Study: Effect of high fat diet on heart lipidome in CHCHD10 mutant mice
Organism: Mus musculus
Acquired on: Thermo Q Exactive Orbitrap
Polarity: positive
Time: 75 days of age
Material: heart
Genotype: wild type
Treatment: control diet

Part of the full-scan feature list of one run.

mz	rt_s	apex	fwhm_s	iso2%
441.2395	405	7.0e5	17	-
509.3023	405	5.5e5	8	-
504.3410	405	5.1e5	8	-
614.4826	405	5.0e5	38	10
420.3100	405	3.0e5	15	-
452.3729	407	2.4e6	11	5
532.3369	407	9.3e5	10	-
623.3483	407	4.1e5	10	-
506.3240	407	3.2e5	13	-
380.3365	407	3.0e5	10	-
324.2894	408	8.2e5	8	-
363.3099	408	2.9e5	7	-
581.3591	410	5.0e5	10	-
574.3864	410	3.5e5	10	-
806.5695	412	6.1e5	5	-
508.3762	414	3.9e6	8	4
460.2796	414	3.7e6	8	3
650.4389	414	1.4e6	11	9
482.2618	414	1.3e6	10	3
536.3710	414	9.9e5	10	5
513.3188	414	8.2e5	8	-
535.3003	414	6.3e5	10	-
570.4563	414	5.4e5	64	-
875.5881	414	4.2e5	7	16
476.2541	414	4.1e5	8	-
530.3587	414	2.8e5	7	-
495.3082	415	7.0e5	8	-
341.3048	415	6.4e5	10	-
477.2974	415	3.4e5	7	-
430.3898	415	3.0e5	8	-
526.4312	421	5.6e5	13	6
535.3179	421	5.6e5	10	-
513.3360	421	3.2e5	11	-
468.3083	422	7.9e5	9	-
486.2954	424	2.0e6	9	4
508.2775	424	7.7e5	9	-
454.3889	425	5.3e6	9	5
403.3528	425	4.1e5	12	-
280.2634	426	2.8e5	9	-
806.5701	429	3.6e5	7	-
689.4916	429	3.2e5	10	-
390.3129	429	3.0e5	12	-
546.3531	430	1.4e6	10	4
482.4046	430	6.4e5	61	-
638.4026	430	3.5e5	9	10
338.3415	430	3.2e5	16	-
284.3310	431	5.0e6	10	2
667.4788	432	3.3e5	9	-
561.3334	432	3.0e5	7	-
511.3179	433	3.6e5	9	-
550.3869	435	2.0e6	10	6
270.3154	435	1.2e6	9	-
645.4657	437	3.3e5	10	-
916.6567	437	3.0e5	10	16
327.3004	438	9.3e5	9	-
480.4046	438	7.2e5	10	-
472.3994	438	7.2e5	12	5
587.3488	438	4.6e5	9	-
377.2660	438	3.4e5	7	-
565.3670	438	3.3e5	10	-
623.4522	442	3.5e5	7	-
872.6286	443	1.2e6	7	20
403.3524	443	7.3e5	4	-
354.3362	443	6.0e5	13	-
498.4143	443	5.0e5	8	-
802.5877	443	3.3e5	5	-
554.1754	444	1.2e6	8	42
614.3398	446	2.0e6	14	-
622.4074	446	1.3e6	10	-
371.1003	446	7.8e5	8	-
626.2955	446	5.7e5	13	-
355.0692	446	4.3e5	8	-
630.3058	446	4.3e5	13	-
608.3920	447	1.0e6	17	-
1113.2038	447	9.6e5	6	-
648.4229	447	5.1e5	7	-
561.8159	447	4.8e5	12	-
601.4391	447	4.5e5	9	-
808.0322	448	3.0e6	8	-
1070.2163	448	3.0e6	6	-
506.3587	448	2.8e6	8	-
608.3233	448	1.3e6	10	-
1058.7193	448	1.1e6	5	-
1112.2013	448	9.4e5	6	-
550.8267	448	7.5e5	7	-
758.5616	448	7.1e5	12	-
1127.6740	448	5.9e5	6	-
552.3285	448	5.7e5	7	-
341.3042	448	5.4e5	10	-
1137.7013	448	5.4e5	8	-
637.3393	448	3.0e5	13	-
1085.6884	449	4.4e6	7	19
482.3239	449	2.2e6	9	-
805.0251	449	1.4e6	6	-
1074.6915	449	8.1e5	8	-
552.8307	449	7.8e5	6	-
1067.2080	449	7.1e5	5	-
1005.6846	449	6.5e5	7	-
850.5204	449	6.3e5	8	-
1027.6668	449	6.1e5	6	-
